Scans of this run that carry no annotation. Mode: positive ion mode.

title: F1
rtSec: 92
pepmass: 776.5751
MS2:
133.086|3.6
177.111|3.1
371.227|3.5
547.326|19.4
556.441|13.9
591.358|3.2
621.396|33.3
732.547|100.0
776.573|45.4
END

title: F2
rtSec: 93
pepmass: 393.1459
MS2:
129.068|4.5
133.064|34.5
144.092|7.9
159.117|100.0
189.127|87.5
205.119|7.0
235.168|6.6
280.159|6.8
297.198|3.6
297.234|4.0
309.185|5.3
339.195|10.5
339.259|3.6
355.119|6.3
355.195|8.4
355.277|5.9
372.206|11.7
372.227|7.5
END

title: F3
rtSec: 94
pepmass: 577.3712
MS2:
283.223|1.6
313.277|1.7
327.201|4.9
381.301|2.1
459.246|19.0
495.390|1.9
496.338|3.5
512.415|22.8
518.320|39.4
561.297|5.5
561.339|1.0
561.394|49.2
577.370|100.0
END

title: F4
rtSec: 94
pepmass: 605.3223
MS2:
59.062|2.0
459.249|9.3
496.347|2.3
512.417|12.4
518.322|21.3
561.394|26.3
577.371|100.0
605.319|11.7
END

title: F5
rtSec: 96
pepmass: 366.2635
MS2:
88.112|100.0
149.022|18.9
205.088|2.5
346.272|44.7
366.264|9.1
END

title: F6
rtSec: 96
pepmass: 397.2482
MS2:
59.063|39.4
133.065|6.3
149.022|28.2
279.091|8.1
279.160|13.2
287.126|4.5
287.144|9.3
325.218|4.8
329.009|5.5
329.250|5.2
346.272|100.0
346.317|4.2
349.292|6.0
366.225|5.1
366.252|14.6
366.272|19.6
366.332|6.2
397.252|25.4
END

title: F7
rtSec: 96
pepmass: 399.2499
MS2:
59.063|23.7
149.022|11.7
174.987|5.2
199.074|7.3
317.108|7.9
317.131|7.5
346.149|7.3
346.274|100.0
349.274|6.0
356.982|5.6
366.266|40.4
366.335|5.7
397.187|13.5
397.210|9.3
397.237|19.2
397.259|13.8
397.319|14.1
399.249|25.8
END

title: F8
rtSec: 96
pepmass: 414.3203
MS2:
59.062|13.3
88.113|9.5
121.065|14.2
165.088|12.3
199.069|13.5
271.151|51.6
279.085|10.2
317.114|10.5
346.270|100.0
366.258|15.1
397.249|10.3
397.296|56.0
399.181|16.6
399.224|14.7
399.243|21.1
399.261|10.0
399.326|21.1
414.319|47.9
END

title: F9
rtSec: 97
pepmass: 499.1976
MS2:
59.062|2.7
147.019|3.4
165.031|15.8
183.040|23.3
184.071|2.8
229.000|57.8
239.147|3.1
250.984|3.7
283.174|45.5
379.107|10.4
417.165|3.6
426.354|16.6
435.170|78.7
451.364|22.0
457.152|22.0
468.386|100.0
477.217|39.0
499.199|82.2
END

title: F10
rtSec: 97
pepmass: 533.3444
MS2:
119.085|1.4
165.031|1.0
183.043|2.1
229.002|5.6
250.987|1.8
283.173|5.9
379.109|1.3
393.195|1.0
426.356|2.0
435.168|14.6
451.361|5.3
457.149|12.0
468.390|19.0
477.214|8.2
499.199|35.8
499.268|1.2
499.351|9.5
533.344|100.0
END

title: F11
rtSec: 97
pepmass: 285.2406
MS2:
59.061|8.9
67.060|9.5
81.072|15.6
97.067|22.8
116.954|100.0
121.009|19.1
121.018|44.5
123.082|25.7
137.127|40.6
153.004|42.9
171.008|90.7
173.039|45.6
201.118|16.4
221.105|68.8
END

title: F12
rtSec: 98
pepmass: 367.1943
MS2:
56.967|1.5
88.113|23.4
89.116|7.4
175.136|2.4
201.116|2.0
209.050|1.4
221.135|1.7
237.091|1.7
267.087|1.9
285.148|2.0
337.096|3.4
337.223|17.9
337.310|2.2
354.214|3.0
354.254|2.8
354.280|4.4
354.340|1.9
367.196|100.0
END

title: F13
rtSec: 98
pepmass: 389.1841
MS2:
59.063|3.6
171.118|2.5
187.104|3.1
219.056|2.6
227.059|3.3
237.081|2.4
249.082|5.0
255.098|4.1
280.108|2.9
289.126|3.0
309.235|2.5
319.260|2.8
337.225|10.2
354.247|3.9
367.195|100.0
367.245|5.6
367.277|8.3
385.194|3.5
END

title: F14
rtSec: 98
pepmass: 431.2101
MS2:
133.086|7.0
151.097|2.4
177.113|5.1
195.120|2.7
225.044|2.2
239.148|100.0
407.337|41.4
424.282|3.8
424.366|75.0
431.208|25.5
END

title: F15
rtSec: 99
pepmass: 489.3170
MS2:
239.149|4.5
313.275|6.0
407.340|6.5
424.363|12.2
431.213|8.1
454.173|5.0
454.293|12.0
473.263|29.8
473.346|100.0
489.319|97.2
END

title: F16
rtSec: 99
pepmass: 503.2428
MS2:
59.063|6.7
119.084|2.1
239.150|3.1
313.274|3.9
407.332|4.3
424.365|7.2
431.212|5.8
454.293|5.7
454.312|2.5
473.263|19.5
473.346|59.2
489.319|100.0
503.245|10.8
END

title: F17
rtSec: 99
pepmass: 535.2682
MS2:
59.062|38.3
313.274|2.2
407.332|3.1
424.366|6.5
431.206|2.9
454.164|2.5
454.281|3.4
454.305|2.3
473.264|15.0
473.344|51.9
476.227|2.8
486.311|2.1
489.266|3.5
489.320|100.0
503.241|17.3
503.324|4.8
503.371|3.1
535.271|92.3
END

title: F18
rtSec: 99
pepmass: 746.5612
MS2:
133.086|5.7
177.111|4.2
221.138|1.1
415.256|10.4
473.343|2.0
489.321|4.2
535.273|6.0
535.347|2.8
547.333|13.5
583.443|4.4
600.470|49.0
729.534|1.3
746.566|100.0
END

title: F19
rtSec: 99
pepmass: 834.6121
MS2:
133.086|4.2
177.112|3.5
415.255|3.8
535.274|3.0
547.332|19.1
583.441|2.0
600.472|24.3
635.385|6.1
746.567|100.0
834.619|69.1
END

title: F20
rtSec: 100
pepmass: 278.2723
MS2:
57.032|6.1
57.070|20.3
57.073|30.5
59.060|4.1
71.089|34.0
89.056|5.1
98.975|37.5
107.075|16.7
143.072|9.7
158.012|27.1
176.025|100.0
215.939|15.8
236.172|8.3
260.203|26.0
261.241|60.3
261.254|13.0
END

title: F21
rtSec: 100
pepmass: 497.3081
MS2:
59.062|3.6
104.108|6.9
125.000|2.8
184.072|38.7
185.076|10.9
223.050|6.4
314.343|76.9
333.062|3.7
367.065|4.5
389.131|10.2
423.129|3.3
440.149|2.5
440.286|3.5
440.316|3.6
445.191|34.4
445.290|100.0
445.372|3.4
479.336|9.9
END

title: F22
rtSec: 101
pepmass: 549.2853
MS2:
59.063|7.0
184.073|49.0
497.348|3.5
504.345|7.4
510.356|31.3
522.356|100.0
549.283|28.1
END

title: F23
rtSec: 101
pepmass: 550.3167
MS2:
59.063|3.6
119.085|24.8
133.065|5.6
135.080|2.7
184.072|23.5
237.162|7.8
297.132|2.7
309.134|5.7
413.199|3.4
435.169|2.4
437.189|2.7
491.238|2.4
497.351|3.3
504.345|7.6
510.355|27.7
522.356|100.0
533.292|28.4
550.310|37.3
END

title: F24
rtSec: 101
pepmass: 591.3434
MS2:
59.063|3.0
133.085|3.5
177.112|4.3
327.203|2.2
371.226|29.3
522.356|11.8
533.287|4.7
539.415|14.3
549.281|4.1
550.301|4.6
556.442|100.0
591.340|18.2
END

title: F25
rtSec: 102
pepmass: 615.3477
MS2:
59.063|5.7
327.202|2.2
371.228|20.3
510.364|2.7
522.355|8.7
533.290|4.0
539.416|11.6
549.292|4.6
550.291|2.4
556.441|100.0
591.344|27.0
615.344|27.0
END

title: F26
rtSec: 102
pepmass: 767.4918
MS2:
177.112|2.2
503.301|21.4
556.440|5.8
615.349|3.6
702.535|100.0
767.490|47.8
END

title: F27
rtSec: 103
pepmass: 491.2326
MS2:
147.021|4.7
165.031|16.3
183.041|24.9
229.003|47.6
284.263|7.6
301.132|5.1
360.211|5.6
360.365|38.2
373.214|31.0
373.349|11.3
379.107|11.5
435.170|100.0
435.303|4.6
471.257|5.6
471.277|12.1
471.387|13.0
471.416|6.0
491.236|22.3
END

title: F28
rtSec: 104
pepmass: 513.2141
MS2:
89.060|4.5
133.084|21.4
134.090|4.0
177.110|14.4
184.072|18.9
185.074|8.4
186.075|6.8
250.982|7.2
283.169|4.6
327.200|100.0
328.204|20.3
433.278|5.2
457.147|46.9
492.341|73.8
495.388|50.3
496.342|30.8
496.392|24.9
513.214|26.1
END

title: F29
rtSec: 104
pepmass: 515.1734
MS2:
133.086|3.6
177.110|2.7
184.076|3.9
185.075|2.9
250.984|5.8
327.200|35.6
328.203|13.7
457.150|41.0
492.345|28.9
494.345|4.0
495.389|20.7
496.370|29.4
512.365|12.1
512.412|100.0
513.214|18.5
513.341|3.2
513.417|85.3
515.170|45.6
END

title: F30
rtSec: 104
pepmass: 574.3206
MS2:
119.084|66.2
149.022|35.9
205.084|33.9
279.159|74.5
327.200|26.4
421.208|21.3
423.224|18.1
457.150|30.5
492.344|24.8
495.389|18.8
496.342|14.4
512.358|14.3
512.416|93.8
513.419|75.9
515.178|90.3
517.371|94.8
557.294|100.0
574.324|38.9
END

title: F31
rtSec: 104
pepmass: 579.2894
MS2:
149.023|21.5
205.083|13.6
279.160|48.5
301.141|100.0
327.199|11.5
421.206|13.1
423.224|13.3
457.152|12.4
492.352|14.5
495.397|6.7
512.416|37.2
513.414|14.9
513.439|11.6
515.175|28.0
517.374|44.5
557.296|51.0
574.325|28.2
579.283|41.0
END

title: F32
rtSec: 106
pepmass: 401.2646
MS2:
59.062|2.1
195.122|25.9
363.311|31.0
380.337|15.9
385.291|100.0
401.266|42.9
END

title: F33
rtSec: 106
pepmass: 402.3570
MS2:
195.121|10.4
283.262|54.8
299.191|3.3
317.200|2.7
343.193|9.3
344.194|2.7
363.310|34.7
367.315|2.0
368.267|2.7
380.336|16.2
384.073|2.1
385.291|100.0
402.356|75.5
END

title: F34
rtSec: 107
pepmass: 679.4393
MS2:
133.085|4.7
177.111|3.7
415.255|30.4
532.338|3.5
597.456|3.0
614.485|100.0
679.440|53.0
END

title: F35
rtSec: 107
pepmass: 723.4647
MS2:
415.254|19.6
532.336|2.8
614.486|82.5
679.441|100.0
723.467|82.2
END

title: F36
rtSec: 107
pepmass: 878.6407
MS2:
133.085|2.3
591.358|14.8
614.484|5.8
679.441|10.0
723.466|17.8
790.590|100.0
878.639|6.8
END

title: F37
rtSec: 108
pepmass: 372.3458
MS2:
59.063|3.2
133.064|14.5
151.096|29.9
205.124|16.0
283.263|94.3
299.193|3.6
305.252|4.9
319.288|19.9
327.084|6.3
327.244|3.7
336.312|15.3
337.303|3.7
341.097|8.0
341.267|88.1
355.109|4.0
355.185|5.0
355.281|3.0
372.348|100.0
END

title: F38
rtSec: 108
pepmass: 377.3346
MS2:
59.062|6.9
133.065|4.4
151.097|4.9
205.123|7.6
283.262|100.0
319.287|12.8
323.248|4.6
336.127|3.0
336.312|5.1
337.303|2.9
341.093|4.5
341.210|5.9
341.264|43.9
355.189|4.4
355.281|2.5
355.330|4.0
372.349|85.4
END

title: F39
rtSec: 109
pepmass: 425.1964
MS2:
89.059|3.0
133.086|17.6
134.091|3.5
149.025|3.0
155.010|5.7
177.112|6.0
195.124|3.7
239.149|100.0
240.155|12.5
283.265|8.8
341.269|6.9
372.349|9.9
391.286|3.3
407.259|10.8
407.336|90.1
408.266|4.3
408.345|20.4
425.197|19.5
END

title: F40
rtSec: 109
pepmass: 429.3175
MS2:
59.062|2.5
155.010|2.5
239.149|49.9
240.152|11.2
283.266|5.1
310.292|2.9
372.348|7.6
391.283|5.2
407.249|4.3
407.268|3.0
407.339|52.7
408.260|5.4
408.340|21.5
424.364|49.5
425.197|17.0
425.287|2.5
425.369|28.2
429.318|100.0
END

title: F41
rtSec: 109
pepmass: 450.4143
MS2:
88.113|5.2
239.150|19.0
240.153|4.5
341.265|2.8
372.345|3.6
407.256|2.6
407.339|24.1
408.273|2.5
408.342|12.1
424.361|25.0
425.197|10.2
425.284|2.5
425.299|2.5
425.370|15.7
429.246|4.9
429.317|100.0
429.395|2.7
450.414|2.3
END

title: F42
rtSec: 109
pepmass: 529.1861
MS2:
59.064|6.8
239.151|12.9
240.152|4.7
341.270|3.2
407.255|3.7
407.333|22.1
408.341|15.5
424.365|22.4
425.200|4.5
425.278|3.7
425.367|12.0
429.319|100.0
429.377|5.3
450.308|3.5
450.379|3.3
450.411|4.6
473.125|40.7
529.193|56.5
END

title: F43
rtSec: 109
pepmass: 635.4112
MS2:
133.086|4.6
177.112|4.0
371.229|35.9
512.364|2.4
553.431|4.3
570.459|100.0
635.414|63.4
END

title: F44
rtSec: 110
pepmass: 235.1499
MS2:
57.071|23.0
107.048|3.0
123.048|4.9
174.090|5.8
179.105|27.4
179.126|5.9
205.101|18.7
205.112|16.8
219.124|8.7
220.124|100.0
END

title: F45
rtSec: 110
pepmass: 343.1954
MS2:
149.025|4.7
163.072|2.6
179.106|3.5
204.092|2.2
205.101|7.3
219.121|2.9
220.123|55.7
223.148|4.0
235.147|100.0
237.167|2.2
302.144|5.6
313.140|2.7
314.146|2.7
331.147|10.0
331.212|8.8
343.197|28.3
END

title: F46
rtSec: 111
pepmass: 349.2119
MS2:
163.076|6.7
205.098|10.9
206.096|5.0
220.123|84.4
221.132|7.6
235.148|100.0
236.157|12.2
282.280|7.4
284.278|6.6
302.144|14.0
314.141|6.9
331.147|11.5
331.209|17.4
343.166|4.6
343.194|60.8
343.272|10.1
343.334|7.8
349.209|77.2
END

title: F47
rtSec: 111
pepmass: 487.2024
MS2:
197.074|12.0
207.101|7.9
219.051|11.8
220.123|37.7
223.146|9.7
235.147|100.0
237.163|20.0
299.129|7.9
331.146|37.2
331.214|11.4
343.188|38.5
349.212|43.9
439.251|81.4
465.217|12.5
465.236|11.6
465.288|11.4
465.326|14.5
487.200|50.9
END

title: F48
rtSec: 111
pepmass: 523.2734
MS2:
59.062|7.1
125.000|7.7
184.073|100.0
258.111|2.1
327.290|9.5
433.271|2.7
492.345|21.7
510.357|59.5
523.267|14.4
END

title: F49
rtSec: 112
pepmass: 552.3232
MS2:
88.112|3.8
489.235|12.6
490.241|9.8
510.358|5.0
532.281|3.3
548.310|66.2
548.376|2.1
549.303|100.0
549.366|4.6
552.315|5.2
END

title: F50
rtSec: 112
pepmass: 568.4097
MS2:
104.107|2.0
184.073|12.4
492.345|5.3
510.354|100.0
548.311|8.8
549.302|12.4
568.407|12.1
END

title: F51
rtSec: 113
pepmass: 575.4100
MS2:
59.062|1.9
279.157|1.8
280.162|1.8
297.238|3.7
327.200|26.4
492.347|5.7
509.179|1.7
509.399|5.3
526.432|80.2
547.268|1.9
547.361|85.0
575.414|100.0
END

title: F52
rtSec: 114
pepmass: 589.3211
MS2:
59.062|5.1
297.240|3.7
327.202|8.3
492.352|2.2
509.406|2.6
526.428|36.1
547.362|46.5
575.311|9.0
575.414|100.0
589.325|24.1
END

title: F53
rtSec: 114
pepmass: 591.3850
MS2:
59.062|1.0
327.202|3.2
492.344|1.2
509.412|1.5
526.429|16.0
533.335|1.6
547.361|19.7
575.313|3.1
575.414|44.9
589.327|14.8
591.388|100.0
END

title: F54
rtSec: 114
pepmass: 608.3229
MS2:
526.436|8.2
547.361|9.5
548.300|3.4
575.410|27.0
589.325|7.9
591.389|100.0
608.327|56.2
END

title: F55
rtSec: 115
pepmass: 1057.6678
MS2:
473.265|4.0
532.339|23.5
548.313|23.5
1019.705|16.6
1041.693|100.0
1057.666|88.5
END

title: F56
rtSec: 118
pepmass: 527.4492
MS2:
89.060|11.0
133.086|32.7
134.088|10.3
177.112|16.0
178.115|6.4
221.138|4.0
222.141|2.2
239.149|3.8
240.153|2.2
283.175|4.3
284.179|3.2
327.202|94.6
328.206|100.0
454.127|2.9
510.190|8.8
510.407|39.0
525.759|3.4
END

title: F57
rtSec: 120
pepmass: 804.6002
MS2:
133.085|2.8
177.112|2.0
184.073|0.8
186.077|0.7
221.138|0.6
274.275|0.6
316.285|1.7
457.149|4.1
495.352|1.3
503.309|0.5
509.183|0.7
513.215|1.5
513.362|24.0
532.339|0.6
591.354|13.6
787.581|1.2
804.606|100.0
END

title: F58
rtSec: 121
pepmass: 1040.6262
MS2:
492.345|2.1
510.355|100.0
804.606|18.6
1040.623|25.0
END

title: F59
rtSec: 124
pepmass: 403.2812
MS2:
159.119|2.2
191.181|43.0
271.244|2.0
289.255|15.0
293.227|2.7
311.230|3.0
311.245|2.8
329.157|2.3
329.200|7.0
329.244|100.0
403.285|27.9
END

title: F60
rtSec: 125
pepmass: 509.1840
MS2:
147.020|7.9
165.032|5.0
175.014|2.6
215.142|2.0
223.052|8.1
241.064|4.8
271.206|3.6
279.115|4.8
321.030|48.1
335.178|7.0
377.093|100.0
433.156|73.5
453.123|7.3
489.218|60.5
503.336|6.9
506.244|11.7
509.185|26.9
END

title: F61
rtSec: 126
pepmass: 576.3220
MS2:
88.113|33.5
119.086|5.9
263.128|2.2
397.198|2.0
531.277|19.1
553.258|39.5
569.233|85.4
576.327|100.0
END

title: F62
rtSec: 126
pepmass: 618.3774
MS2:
88.113|23.5
531.277|1.8
576.325|2.2
589.330|61.7
618.381|100.0
END

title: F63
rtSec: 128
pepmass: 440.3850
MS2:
89.060|2.5
133.086|7.7
134.090|3.8
135.092|2.3
239.149|14.4
240.152|19.3
241.154|21.2
420.309|2.2
421.336|5.6
423.360|19.4
425.267|100.0
440.384|43.1
END

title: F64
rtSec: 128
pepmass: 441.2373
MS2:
59.062|2.4
133.088|6.1
134.088|3.5
135.091|3.2
177.108|2.8
179.119|2.7
239.147|25.1
240.153|40.0
241.155|42.0
242.155|5.8
421.317|3.7
421.337|2.4
423.244|3.6
423.359|45.6
424.359|4.9
425.266|100.0
425.328|2.6
441.241|92.7
END

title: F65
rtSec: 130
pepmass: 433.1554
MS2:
119.085|2.2
147.115|5.1
195.121|12.1
215.145|3.7
223.050|6.9
244.996|4.5
271.206|5.1
279.114|6.0
321.028|12.0
335.178|10.1
369.299|2.9
377.090|23.6
377.325|22.5
386.398|6.7
394.350|15.4
416.217|4.6
428.373|71.9
433.153|100.0
END

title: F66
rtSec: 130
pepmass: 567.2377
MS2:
59.062|10.1
139.018|2.0
184.072|23.7
198.089|20.6
327.291|4.4
377.086|3.2
377.328|3.3
416.211|2.4
428.373|6.0
428.396|2.3
433.157|25.4
455.140|22.3
459.305|13.8
511.196|59.8
511.357|18.7
524.202|2.3
524.369|100.0
567.235|18.6
END

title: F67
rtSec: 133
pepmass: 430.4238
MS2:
295.197|5.8
313.205|78.1
331.215|50.0
354.233|2.2
355.220|9.5
355.277|11.8
373.227|6.0
373.258|2.1
377.196|3.2
377.313|4.4
413.319|2.2
415.215|10.5
415.279|100.0
430.425|71.3
END

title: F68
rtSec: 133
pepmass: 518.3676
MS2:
159.064|22.3
313.205|21.9
331.216|14.4
355.252|2.3
381.300|26.8
415.224|2.7
415.280|33.1
430.220|2.3
430.322|3.6
430.422|100.0
441.323|8.3
483.370|3.7
501.217|2.8
501.348|3.8
518.371|19.4
END

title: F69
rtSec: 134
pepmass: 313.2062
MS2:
91.054|11.1
149.022|17.9
205.087|5.4
301.142|100.0
301.211|60.1
END

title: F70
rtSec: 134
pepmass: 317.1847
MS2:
149.023|22.3
205.087|3.3
301.139|100.0
301.212|55.0
301.292|2.2
313.150|7.4
313.205|11.5
313.246|2.3
317.184|9.4
END

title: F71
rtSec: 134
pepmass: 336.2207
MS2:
146.072|2.3
149.023|13.0
205.085|5.8
295.195|7.4
301.069|3.2
301.141|100.0
301.213|54.1
312.219|2.2
313.141|4.3
313.157|4.7
313.204|57.8
313.255|5.8
317.090|3.9
317.115|27.4
317.185|26.8
331.212|30.3
336.221|2.1
END

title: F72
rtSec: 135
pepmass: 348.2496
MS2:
149.023|4.7
239.237|7.0
295.198|7.4
301.141|100.0
301.170|4.3
301.208|66.8
313.140|7.9
313.204|88.7
313.265|5.2
317.113|29.6
317.193|20.9
331.215|60.3
331.274|5.4
336.129|16.0
336.151|9.6
336.193|6.9
336.255|10.6
348.251|76.5
END

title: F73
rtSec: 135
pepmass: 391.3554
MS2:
59.063|19.9
71.087|2.6
147.114|3.3
149.023|53.2
159.018|2.7
167.034|9.2
211.054|2.8
279.156|4.3
301.141|13.6
301.211|10.9
313.206|9.0
317.114|2.8
323.179|3.4
331.213|5.9
348.251|15.9
383.199|100.0
383.331|24.4
391.356|18.7
END

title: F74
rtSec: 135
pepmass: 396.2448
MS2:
149.023|21.1
167.034|2.9
279.159|2.1
295.192|22.5
301.138|4.0
301.216|2.8
313.205|100.0
331.216|53.5
336.221|7.3
348.247|2.2
354.232|4.0
355.217|10.4
355.256|2.8
373.226|8.5
383.197|44.5
383.330|11.0
391.286|12.8
391.351|9.9
END

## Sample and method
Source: Mus musculus
Time: 1 year old
Material: retinal tissue
Method: QTOF positive mode
Sex: female
Genotype: ABCA1/ABCG1 double knockout, macrophage specific (LysM Cre)
Dataset: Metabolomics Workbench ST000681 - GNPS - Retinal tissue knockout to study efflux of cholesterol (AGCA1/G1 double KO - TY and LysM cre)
